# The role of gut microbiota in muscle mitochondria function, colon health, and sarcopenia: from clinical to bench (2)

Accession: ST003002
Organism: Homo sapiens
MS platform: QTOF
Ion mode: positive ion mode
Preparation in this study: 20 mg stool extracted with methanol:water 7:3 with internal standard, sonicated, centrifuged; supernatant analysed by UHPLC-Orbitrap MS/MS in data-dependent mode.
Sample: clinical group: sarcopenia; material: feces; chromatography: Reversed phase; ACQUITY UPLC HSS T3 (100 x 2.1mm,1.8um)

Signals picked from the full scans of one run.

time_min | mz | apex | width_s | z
3.38 | 72.0 | 3.0e2 | 3 | -
3.38 | 74.9 | 2.4e2 | 5 | -
3.39 | 459.3 | 1.2e3 | 3 | -
3.39 | 305.2 | 9.0e2 | 4 | -
3.39 | 490.3 | 7.0e2 | 2 | -
3.39 | 247.1 | 4.8e2 | 2 | -
3.39 | 131.9 | 3.4e2 | 9 | -
3.40 | 502.2 | 5.5e2 | 6 | -
3.40 | 87.1 | 5.3e2 | 8 | -
3.40 | 141.0 | 4.1e2 | 36 | -
3.40 | 259.9 | 3.4e2 | 10 | -
3.41 | 206.2 | 9.0e2 | 4 | -
3.41 | 325.2 | 5.6e2 | 5 | -
3.41 | 195.1 | 2.7e2 | 4 | -
3.41 | 507.3 | 1.6e3 | 3 | 1
3.41 | 163.1 | 1.2e3 | 4 | -
3.41 | 115.1 | 4.5e2 | 2 | -
3.41 | 213.1 | 4.5e2 | 4 | -
3.41 | 81.1 | 4.2e2 | 7 | -
3.41 | 335.2 | 3.7e2 | 2 | -
3.41 | 174.1 | 3.6e2 | 4 | -
3.41 | 191.0 | 2.6e2 | 4 | -
3.42 | 200.1 | 4.3e2 | 3 | -
3.42 | 135.1 | 4.3e2 | 4 | -
3.42 | 53.0 | 3.4e2 | 2 | -
3.43 | 183.1 | 1.1e3 | 5 | -
3.43 | 306.2 | 7.0e2 | 3 | -
3.43 | 499.2 | 5.9e2 | 6 | -
3.43 | 251.1 | 3.8e2 | 5 | -
3.43 | 241.1 | 2.8e2 | 3 | -
3.44 | 314.2 | 5.1e2 | 3 | -
3.45 | 555.2 | 8.9e2 | 2 | -
3.45 | 655.3 | 5.2e2 | 9 | -
3.45 | 211.1 | 4.8e2 | 10 | -
3.45 | 232.0 | 4.4e2 | 5 | -
3.46 | 254.1 | 1.2e3 | 3 | -
3.46 | 232.2 | 1.2e3 | 3 | -
3.46 | 291.1 | 1.0e3 | 2 | -
3.46 | 214.1 | 7.2e2 | 2 | -
3.46 | 493.2 | 3.8e2 | 2 | -
3.46 | 338.2 | 3.7e2 | 3 | -
3.46 | 501.2 | 1.7e3 | 3 | -
3.46 | 625.3 | 8.6e2 | 7 | -
3.46 | 184.1 | 5.8e2 | 4 | -
3.46 | 269.1 | 5.8e2 | 6 | -
3.46 | 307.1 | 4.7e2 | 3 | -
3.46 | 169.1 | 2.5e2 | 3 | -
3.47 | 495.2 | 7.6e2 | 3 | -
3.47 | 249.1 | 7.5e2 | 3 | -
3.47 | 81.0 | 4.7e2 | 8 | -
3.47 | 191.1 | 4.4e2 | 3 | -
3.47 | 385.2 | 3.3e2 | 2 | -
3.48 | 507.3 | 1.8e3 | 3 | 1
3.48 | 209.1 | 1.7e3 | 3 | -
3.48 | 109.1 | 9.0e2 | 4 | -
3.48 | 630.3 | 6.1e2 | 3 | -
3.48 | 318.2 | 5.2e2 | 2 | -
3.49 | 362.2 | 6.6e2 | 2 | -
3.49 | 127.1 | 4.5e2 | 4 | -
3.49 | 195.1 | 3.3e2 | 8 | -
3.49 | 130.2 | 3.2e2 | 21 | -
3.50 | 465.3 | 4.3e2 | 7 | -
3.50 | 131.9 | 3.9e2 | 9 | -
3.50 | 151.1 | 3.1e2 | 13 | -
3.51 | 239.1 | 6.8e2 | 8 | -
3.51 | 141.1 | 3.5e2 | 8 | -
3.51 | 503.3 | 7.0e2 | 2 | -
3.51 | 534.3 | 5.7e2 | 2 | -
3.51 | 283.1 | 4.0e2 | 12 | -
3.52 | 304.2 | 1.9e3 | 4 | 1
3.52 | 209.1 | 1.8e3 | 5 | -
3.52 | 121.1 | 1.3e3 | 3 | -
3.52 | 191.1 | 9.7e2 | 4 | -
3.52 | 192.1 | 6.8e2 | 2 | -
3.52 | 245.2 | 5.6e2 | 2 | -
3.52 | 202.2 | 5.0e2 | 2 | -
3.52 | 210.1 | 4.9e2 | 3 | -
3.52 | 283.1 | 4.6e2 | 9 | -
3.52 | 163.1 | 4.4e2 | 3 | -
3.52 | 245.2 | 3.8e2 | 3 | -
3.53 | 146.1 | 1.7e3 | 3 | -
3.53 | 227.1 | 1.6e3 | 5 | -
3.53 | 225.1 | 9.6e2 | 13 | -
3.53 | 181.1 | 8.3e2 | 3 | -
3.53 | 214.0 | 5.5e2 | 2 | -
3.53 | 357.2 | 4.6e2 | 3 | -
3.54 | 207.1 | 9.7e2 | 9 | -
3.55 | 153.1 | 4.9e2 | 12 | -
3.55 | 259.9 | 4.1e2 | 5 | -
3.56 | 167.1 | 9.2e2 | 11 | -
3.56 | 193.1 | 7.8e2 | 3 | -
3.56 | 251.1 | 7.4e2 | 6 | -
3.56 | 243.1 | 6.3e2 | 6 | -
3.56 | 93.1 | 4.5e2 | 8 | -
3.56 | 213.1 | 4.2e2 | 12 | -
3.56 | 94.0 | 3.4e2 | 24 | -
3.56 | 493.2 | 3.3e2 | 6 | -
3.56 | 253.1 | 1.0e3 | 3 | -
3.56 | 323.2 | 8.6e2 | 3 | -
3.56 | 195.1 | 7.0e2 | 3 | -
3.56 | 333.2 | 6.7e2 | 3 | -
3.56 | 165.1 | 6.4e2 | 13 | -
3.56 | 81.1 | 6.4e2 | 5 | -
3.56 | 213.1 | 4.6e2 | 2 | -
3.56 | 275.1 | 4.2e2 | 2 | -
3.56 | 71.0 | 3.9e2 | 14 | -
3.56 | 345.1 | 3.5e2 | 2 | -
3.56 | 107.0 | 3.3e2 | 5 | -
3.56 | 70.0 | 3.2e2 | 7 | -
3.56 | 133.1 | 3.2e2 | 2 | -
3.56 | 107.1 | 3.2e2 | 4 | -
3.56 | 151.1 | 3.2e2 | 3 | -
3.56 | 199.1 | 2.9e2 | 3 | -
3.57 | 211.1 | 5.9e2 | 6 | -
3.57 | 181.1 | 5.7e2 | 3 | -
3.57 | 344.3 | 4.9e2 | 4 | -
3.57 | 197.1 | 4.7e2 | 10 | -
3.57 | 79.1 | 4.5e2 | 11 | -
3.57 | 311.1 | 4.3e2 | 7 | -
3.57 | 127.1 | 4.0e2 | 4 | -
3.57 | 123.1 | 3.0e2 | 9 | -
3.58 | 281.1 | 7.7e2 | 13 | -
3.58 | 279.1 | 6.9e2 | 11 | -
3.58 | 241.1 | 6.3e2 | 7 | -
3.58 | 604.4 | 5.9e2 | 2 | -
3.58 | 223.1 | 5.6e2 | 8 | -
3.58 | 269.1 | 5.2e2 | 10 | -
3.58 | 309.1 | 5.0e2 | 13 | -
3.58 | 183.1 | 2.7e2 | 3 | -
3.59 | 464.3 | 1.4e3 | 4 | -
3.59 | 239.1 | 1.1e3 | 5 | -
3.59 | 167.1 | 1.1e3 | 3 | -
3.59 | 225.1 | 5.9e2 | 10 | -
3.59 | 269.2 | 5.2e2 | 2 | -
3.59 | 81.1 | 5.0e2 | 9 | -
3.59 | 249.1 | 5.0e2 | 11 | -
3.59 | 141.1 | 4.9e2 | 3 | -
3.59 | 179.1 | 4.5e2 | 5 | -
3.59 | 125.0 | 4.1e2 | 13 | -
3.59 | 801.3 | 3.6e2 | 4 | -
3.59 | 355.2 | 3.6e2 | 3 | -
3.59 | 97.1 | 2.9e2 | 6 | -
3.59 | 137.0 | 2.4e2 | 2 | -
3.59 | 324.1 | 2.4e2 | 3 | -
3.60 | 446.3 | 1.1e3 | 2 | -
3.60 | 111.0 | 6.8e2 | 4 | -
3.60 | 223.1 | 6.6e2 | 11 | -
3.60 | 263.1 | 4.0e2 | 8 | -
3.60 | 251.6 | 3.8e2 | 2 | -
3.60 | 155.1 | 3.7e2 | 11 | -
3.60 | 295.2 | 3.0e2 | 3 | -
3.60 | 212.1 | 2.9e2 | 3 | -
3.60 | 713.3 | 2.9e2 | 3 | -
3.60 | 155.1 | 2.8e2 | 4 | -
3.60 | 337.2 | 2.7e2 | 2 | -
3.61 | 208.1 | 1.1e3 | 2 | -
3.61 | 209.1 | 7.4e2 | 2 | -
3.61 | 491.2 | 5.7e2 | 2 | -
3.61 | 241.1 | 5.6e2 | 12 | -
3.61 | 113.1 | 5.1e2 | 14 | -
3.61 | 845.4 | 4.0e2 | 9 | -
3.61 | 265.1 | 4.0e2 | 9 | -
3.61 | 85.1 | 3.8e2 | 9 | -
3.61 | 468.2 | 1.3e3 | 4 | -
3.61 | 599.0 | 9.1e2 | 2 | -
3.61 | 453.3 | 7.7e2 | 2 | -
3.61 | 475.3 | 5.1e2 | 2 | -
3.61 | 625.3 | 3.8e2 | 2 | -
3.63 | 78.0 | 1.8e3 | 10 | -
3.63 | 360.2 | 9.8e2 | 4 | -
3.63 | 145.1 | 5.7e2 | 11 | -
3.63 | 139.1 | 4.9e2 | 19 | -
3.64 | 181.0 | 1.8e3 | 158 | -
3.64 | 289.1 | 8.0e2 | 7 | -
3.64 | 139.6 | 6.5e2 | 9 | -
3.65 | 154.1 | 1.9e3 | 10 | -
3.65 | 306.1 | 1.7e3 | 11 | 1
3.65 | 135.1 | 1.4e3 | 10 | -
3.65 | 144.1 | 1.0e3 | 10 | -
3.65 | 172.1 | 7.7e2 | 10 | -
3.65 | 148.1 | 7.0e2 | 9 | -
3.65 | 131.1 | 6.5e2 | 9 | -
3.65 | 422.2 | 5.5e2 | 4 | -
3.65 | 383.2 | 4.6e2 | 6 | -
3.65 | 485.2 | 3.8e2 | 3 | -
3.66 | 347.2 | 8.1e2 | 6 | -
3.66 | 192.1 | 6.9e2 | 6 | -
3.66 | 338.2 | 1.0e3 | 5 | -
3.66 | 182.1 | 7.4e2 | 5 | -
3.66 | 96.0 | 4.0e2 | 4 | -
3.67 | 210.1 | 1.8e3 | 5 | -
3.67 | 250.2 | 1.6e3 | 4 | 1
3.67 | 110.1 | 1.1e3 | 3 | -
3.67 | 375.2 | 1.0e3 | 4 | -
3.67 | 345.1 | 7.4e2 | 2 | -
3.67 | 263.0 | 6.4e2 | 33 | -
3.67 | 254.1 | 6.3e2 | 5 | -
3.67 | 164.1 | 4.9e2 | 4 | -
3.67 | 140.1 | 4.1e2 | 4 | -
3.67 | 446.7 | 2.7e2 | 2 | -
